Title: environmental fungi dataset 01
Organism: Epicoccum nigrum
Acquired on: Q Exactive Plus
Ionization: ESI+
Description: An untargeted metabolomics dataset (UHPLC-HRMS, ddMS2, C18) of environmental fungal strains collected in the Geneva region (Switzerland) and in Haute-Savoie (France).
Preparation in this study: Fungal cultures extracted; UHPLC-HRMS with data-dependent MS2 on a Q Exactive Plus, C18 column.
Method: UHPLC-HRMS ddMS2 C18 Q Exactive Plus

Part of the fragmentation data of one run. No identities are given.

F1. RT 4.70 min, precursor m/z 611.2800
212.0009, 57
230.0126, 21
242.0102, 21
252.0332, 20
256.0273, 19
278.0489, 22
306.0442, 18
310.0740, 25
320.0934, 19
325.0968, 24
334.1123, 22
338.1039, 22
339.1156, 22
352.1196, 26
376.1589, 25
390.1712, 36
432.2219, 114
448.2164, 18
449.2272, 118
450.2304, 232
468.2384, 58
611.2762, 1000

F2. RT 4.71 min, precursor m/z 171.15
55.0551, 105
69.0706, 30
72.0452, 511
83.0863, 157
89.0716, 560
97.0080, 32
130.0079, 22
148.0186, 30
171.1494, 1000

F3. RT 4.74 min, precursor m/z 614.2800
202.0011, 135
220.0119, 32
224.0225, 31
228.0165, 28
229.9967, 137
240.0166, 62
241.1086, 27
242.0321, 243
248.0081, 25
254.0334, 107
255.1250, 23
268.0497, 30
270.0274, 438
272.0434, 187
284.0442, 124
286.0585, 30
434.2203, 63
450.2179, 21
452.2310, 139
470.2411, 26
494.2426, 82
614.2838, 1000

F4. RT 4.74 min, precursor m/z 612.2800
92.9801, 15
189.9789, 15
191.9721, 18
195.0765, 14
212.0015, 72
238.0154, 19
252.0320, 36
278.0469, 24
428.9323, 15
432.2204, 391
433.2232, 31
450.2304, 261
451.2359, 38
468.2368, 22
492.2420, 21
517.4440, 16
612.2818, 1000

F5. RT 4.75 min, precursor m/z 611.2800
53.9498, 18
177.0050, 22
194.0848, 19
210.2646, 20
212.0005, 88
252.0325, 33
256.0259, 24
292.0265, 22
325.0983, 25
329.2542, 20
362.1419, 27
390.1765, 78
431.2189, 36
432.2213, 135
449.2266, 83
450.2311, 201
467.2364, 35
611.2759, 1000

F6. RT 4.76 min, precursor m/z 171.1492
55.0552, 95
69.0704, 26
72.0452, 561
83.0863, 139
88.9532, 26
89.0716, 649
94.0610, 26
97.0080, 35
148.0188, 29
171.1493, 1000

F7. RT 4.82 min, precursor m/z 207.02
55.0188, 380
115.0215, 38
115.9644, 1000
116.9724, 313
133.9749, 413
143.0162, 423
156.9907, 72
165.9908, 107
175.0426, 32
184.0018, 278

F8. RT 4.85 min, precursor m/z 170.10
55.9353, 25
88.9690, 18
92.0501, 137
93.0579, 216
128.9510, 136
146.9615, 131
153.0697, 7
170.0965, 1000

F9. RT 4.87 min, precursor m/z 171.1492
55.0551, 90
65.9474, 20
65.9513, 32
69.0706, 32
72.0452, 517
83.0862, 157
89.0716, 558
93.0579, 29
94.0612, 26
97.0079, 24
148.0187, 24
171.1493, 1000

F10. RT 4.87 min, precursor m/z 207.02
55.0187, 328
115.0215, 33
115.9644, 1000
116.9723, 253
133.9748, 419
143.0163, 395
156.9904, 67
165.9910, 89
184.0017, 264

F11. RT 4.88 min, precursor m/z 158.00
78.9977, 145
97.0081, 495
102.0918, 86
106.9924, 296
125.0028, 1000
139.0181, 38
148.0180, 45

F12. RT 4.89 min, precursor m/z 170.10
55.9351, 20
65.0392, 6
70.9585, 8
88.9689, 18
92.0501, 130
93.0579, 188
128.9509, 115
146.9614, 117
146.9817, 17
153.0702, 8
170.0964, 1000

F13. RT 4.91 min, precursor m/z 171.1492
55.0551, 107
65.9494, 59
69.0706, 34
72.0451, 541
83.0862, 144
89.0716, 619
93.0580, 23
97.0081, 25
148.0183, 30
171.1492, 1000

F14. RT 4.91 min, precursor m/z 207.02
55.0187, 353
115.0218, 59
115.9645, 1000
116.9725, 264
133.9747, 455
143.0162, 407
156.9910, 79
165.9906, 116
184.0016, 234

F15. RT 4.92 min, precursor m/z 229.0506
99.9227, 25
209.9725, 29
229.0505, 1000

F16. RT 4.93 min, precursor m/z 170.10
55.9351, 20
88.9690, 15
92.0501, 115
93.0579, 210
128.9509, 137
146.9614, 107
146.9812, 15
170.0965, 1000

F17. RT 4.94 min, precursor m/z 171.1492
55.0551, 120
69.0705, 30
72.0452, 558
83.0863, 137
89.0716, 626
94.0611, 24
97.0079, 26
148.0188, 24
171.1493, 1000

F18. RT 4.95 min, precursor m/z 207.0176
55.0187, 280
115.0217, 53
115.9644, 1000
116.9722, 310
133.9748, 467
143.0163, 401
156.9905, 35
165.9914, 85
184.0019, 284

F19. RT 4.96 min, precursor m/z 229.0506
65.9378, 209
81.0813, 25
150.9306, 25
161.9863, 23
179.8919, 26
229.0505, 1000

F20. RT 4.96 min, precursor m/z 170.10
55.9354, 25
65.0394, 8
88.9689, 18
92.0501, 152
93.0578, 202
128.9509, 130
146.9614, 104
146.9817, 23
153.0688, 11
170.0965, 1000

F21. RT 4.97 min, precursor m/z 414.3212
57.0708, 229
71.0863, 347
80.0633, 33
85.1020, 161
89.0603, 449
91.0551, 62
93.0706, 57
95.0498, 72
121.0652, 422
133.0863, 72
165.0910, 257
177.1128, 57
181.9051, 38
186.9780, 33
209.1174, 68
260.3152, 34
271.1542, 1000
397.2949, 968
414.3228, 174

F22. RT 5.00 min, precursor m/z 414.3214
57.0708, 165
71.0863, 296
85.1019, 176
89.0604, 311
91.0548, 55
93.0705, 77
121.0651, 368
133.0860, 129
165.0912, 219
177.1121, 34
209.1170, 48
271.1541, 724
397.2952, 1000
414.3210, 119

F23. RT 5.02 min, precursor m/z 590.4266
57.0707, 93
71.0863, 193
85.1018, 109
87.0449, 58
89.0603, 428
91.0549, 51
93.0704, 39
121.0652, 109
133.0861, 231
147.0806, 49
165.0919, 62
177.1123, 41
209.1172, 27
247.2063, 109
291.2319, 115
573.4000, 197
590.4269, 1000

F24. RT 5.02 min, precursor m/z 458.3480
57.0707, 166
71.0863, 322
85.1018, 208
89.0604, 485
91.0552, 107
93.0705, 119
95.0497, 51
121.0651, 380
133.0861, 276
147.0807, 82
165.0911, 203
209.1176, 98
247.2060, 92
291.2318, 115
315.1808, 277
441.3212, 1000
458.3483, 652

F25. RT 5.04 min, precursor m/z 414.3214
57.0708, 166
71.0863, 363
85.1018, 181
89.0603, 397
91.0549, 32
93.0705, 108
121.0651, 465
133.0861, 166
165.0913, 283
209.1171, 69
247.2058, 51
271.1543, 825
271.1836, 31
291.2322, 50
397.2948, 1000
414.3211, 145

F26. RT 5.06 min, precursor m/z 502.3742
57.0707, 93
71.0864, 184
85.1019, 93
87.0445, 17
89.0604, 442
91.0549, 78
93.0705, 52
121.0651, 188
133.0861, 211
165.0916, 102
177.1124, 48
209.1178, 44
247.2061, 73
291.2311, 91
359.2063, 52
485.3477, 537
502.3745, 1000

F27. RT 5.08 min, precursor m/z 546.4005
57.0707, 78
71.0863, 131
85.1018, 83
87.0446, 36
89.0603, 393
91.0549, 47
93.0703, 44
95.0499, 15
105.0709, 12
107.0496, 16
121.0649, 150
133.0861, 206
147.0799, 56
165.0912, 81
177.1122, 44
191.1059, 13
209.1180, 18
247.2051, 102
291.2325, 92
529.3742, 232
546.4005, 1000

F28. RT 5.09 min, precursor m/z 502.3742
57.0709, 136
71.0863, 176
85.1019, 88
87.0447, 25
89.0603, 480
91.0547, 81
93.0704, 80
95.0497, 26
121.0651, 221
133.0860, 239
147.0805, 23
149.0963, 17
165.0910, 157
177.1125, 32
209.1175, 31
247.2062, 71
291.2327, 117
359.2067, 28
485.3472, 546
502.3742, 1000

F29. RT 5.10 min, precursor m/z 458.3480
57.0708, 148
71.0864, 281
85.1019, 151
89.0603, 536
91.0549, 101
93.0705, 103
121.0651, 427
133.0861, 246
147.0807, 31
165.0912, 228
209.1177, 84
247.2066, 71
291.2323, 104
315.1798, 259
441.3214, 1000
449.8096, 93
458.3483, 619

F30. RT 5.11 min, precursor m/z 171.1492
55.0552, 114
69.0706, 37
72.0452, 535
83.0862, 138
89.0716, 570
171.1493, 1000

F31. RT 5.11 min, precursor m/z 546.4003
57.0706, 76
71.0865, 136
85.1017, 79
87.0449, 25
89.0604, 370
91.0549, 34
93.0707, 30
99.9544, 15
119.0863, 16
121.0653, 156
133.0861, 165
147.0804, 55
165.0913, 68
177.1127, 30
247.2063, 81
291.2327, 73
341.9817, 13
519.6929, 16
529.3739, 255
546.4008, 1000

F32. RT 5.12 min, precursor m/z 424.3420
55.0550, 26
58.0659, 23
67.0550, 32
69.0708, 30
81.0707, 36
95.0862, 30
97.0290, 65
126.0552, 34
128.0708, 745
140.0707, 186
154.0864, 25
172.0605, 214
388.3214, 42
406.3322, 187
424.3423, 1000

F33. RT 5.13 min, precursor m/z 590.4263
57.0708, 47
71.0864, 177
85.1019, 104
87.0449, 25
89.0604, 439
91.0548, 44
93.0702, 28
121.0653, 159
133.0861, 258
147.0803, 28
165.0911, 32
247.2058, 102
291.2321, 114
345.2607, 24
378.0132, 26
524.2659, 23
573.4009, 226
590.4269, 1000

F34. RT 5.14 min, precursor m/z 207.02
55.0187, 333
65.9517, 133
115.0216, 67
115.9644, 1000
116.9723, 258
119.0167, 34
133.9747, 485
143.0162, 344
156.9906, 64
165.9908, 105
184.0015, 255

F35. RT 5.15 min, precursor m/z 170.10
55.9352, 18
65.0393, 14
92.0501, 129
93.0579, 194
128.9510, 96
146.9615, 93
153.0699, 7
170.0965, 1000

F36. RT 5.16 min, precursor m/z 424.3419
55.0550, 32
58.0658, 42
67.0549, 28
69.0706, 33
81.0704, 48
95.0861, 40
97.0291, 66
126.0551, 41
128.0708, 744
140.0707, 197
172.0605, 223
388.3214, 57
406.3311, 181
424.3423, 1000

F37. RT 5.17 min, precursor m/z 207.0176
55.0187, 258
65.9516, 113
115.0215, 51
115.9644, 1000
116.9723, 289
129.9802, 49
133.9749, 477
143.0162, 356
156.9904, 64
165.9911, 94
184.0016, 262

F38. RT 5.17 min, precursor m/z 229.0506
57.0707, 25
58.0427, 26
202.9480, 33
229.0506, 1000

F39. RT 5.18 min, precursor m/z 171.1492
55.0551, 91
72.0452, 522
83.0862, 136
89.0716, 598
94.0611, 28
171.1493, 1000

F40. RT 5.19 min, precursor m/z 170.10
55.9351, 16
65.0393, 6
88.9688, 18
92.0501, 124
93.0579, 203
128.9510, 100
146.9616, 85
153.0694, 12
170.0965, 1000

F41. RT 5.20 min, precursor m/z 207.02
55.0187, 224
67.0836, 53
84.9465, 33
115.0216, 32
115.9645, 1000
116.9723, 293
119.0164, 32
133.9748, 437
143.0163, 325
156.9910, 76
165.9914, 88
184.0016, 249

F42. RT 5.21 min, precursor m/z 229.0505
51.0374, 28
65.9496, 64
65.9533, 206
80.8797, 29
101.1244, 29
102.8871, 27
147.8121, 34
229.0504, 1000

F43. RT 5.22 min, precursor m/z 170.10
55.9351, 14
65.0394, 12
92.0501, 137
93.0579, 200
128.9509, 110
146.9614, 79
153.0696, 14
170.0965, 1000

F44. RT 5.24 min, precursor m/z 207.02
55.0187, 238
67.0838, 49
115.0215, 47
115.9644, 1000
116.9722, 267
133.9748, 395
143.0162, 274
156.9910, 70
165.9917, 85
184.0018, 238

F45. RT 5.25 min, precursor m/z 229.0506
77.8766, 25
114.1131, 28
144.1488, 27
229.0503, 1000

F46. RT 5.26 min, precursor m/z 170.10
55.9351, 16
65.0393, 8
88.9689, 7
92.0501, 123
93.0579, 198
128.9509, 75
146.9613, 69
153.0700, 7
170.0965, 1000

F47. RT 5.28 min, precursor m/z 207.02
55.0188, 212
67.0839, 45
115.0218, 51
115.9644, 1000
116.9723, 279
133.9747, 471
143.0163, 292
156.9907, 70
165.9912, 100
184.0018, 246

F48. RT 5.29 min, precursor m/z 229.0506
57.0705, 32
63.9853, 28
83.0862, 41
128.9995, 31
229.0507, 1000

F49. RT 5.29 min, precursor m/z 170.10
55.9352, 20
65.0394, 7
66.0048, 11
66.0087, 19
92.0501, 133
93.0578, 206
128.9510, 102
146.9615, 94
153.0695, 8
170.0965, 1000

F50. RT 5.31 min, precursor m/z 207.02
55.0188, 207
115.9645, 1000
116.9723, 257
133.9748, 429
143.0163, 313
156.9908, 63
165.9912, 88
175.0423, 51
184.0016, 277

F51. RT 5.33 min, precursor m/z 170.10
55.9351, 14
65.0394, 7
88.9691, 14
92.0500, 135
93.0579, 183
128.9509, 80
146.9614, 78
153.0697, 7
170.0965, 1000

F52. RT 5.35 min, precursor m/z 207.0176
55.0187, 246
67.0822, 44
115.0217, 54
115.9644, 1000
116.9723, 275
133.9748, 477
143.0164, 289
156.9911, 64
165.9911, 96
184.0016, 322

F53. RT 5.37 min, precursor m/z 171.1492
55.0551, 108
72.0452, 564
83.0863, 149
89.0716, 604
93.0579, 23
94.0612, 25
171.1493, 1000

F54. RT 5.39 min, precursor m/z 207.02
55.0187, 230
67.0835, 48
115.9644, 1000
116.9723, 255
133.9748, 457
143.0163, 299
156.9909, 56
165.9911, 76
184.0015, 268

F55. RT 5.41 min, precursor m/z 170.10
55.9353, 18
65.0394, 7
88.9689, 6
92.0501, 136
93.0579, 214
128.9510, 96
146.9612, 80
170.0965, 1000

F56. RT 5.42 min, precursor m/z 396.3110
55.0550, 30
69.0706, 25
81.0704, 33
97.0289, 48
126.0547, 30
128.0708, 827
140.0707, 250
172.0606, 231
378.3013, 180
396.3108, 1000

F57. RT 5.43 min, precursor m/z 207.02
55.0187, 224
115.9645, 1000
116.9721, 284
133.9749, 504
143.0163, 282
156.9909, 73
165.9914, 125
184.0017, 307

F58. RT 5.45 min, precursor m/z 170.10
55.9352, 20
65.0394, 7
88.9688, 8
92.0500, 123
93.0578, 218
128.9509, 78
146.9616, 77
153.0701, 8
170.0964, 1000

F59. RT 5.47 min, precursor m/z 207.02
55.0187, 223
115.9645, 1000
116.9722, 264
133.9748, 468
143.0163, 242
156.9909, 94
165.9911, 124
184.0016, 264

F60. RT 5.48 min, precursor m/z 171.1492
55.0551, 90
69.0706, 23
72.0452, 561
83.0863, 146
89.0716, 635
171.1493, 1000

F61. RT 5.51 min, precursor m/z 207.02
55.0187, 162
67.0828, 47
115.9644, 1000
116.9723, 296
133.9748, 448
143.0162, 192
156.9909, 84
165.9906, 106
184.0017, 239

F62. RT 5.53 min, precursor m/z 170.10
55.9352, 8
65.0393, 9
92.0501, 144
93.0579, 202
128.9510, 77
146.9614, 78
170.0965, 1000

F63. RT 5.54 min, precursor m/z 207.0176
55.0187, 212
84.9464, 47
115.9644, 1000
116.9721, 272
129.9798, 52
133.9747, 474
143.0164, 227
156.9906, 73
165.9904, 101
184.0019, 243
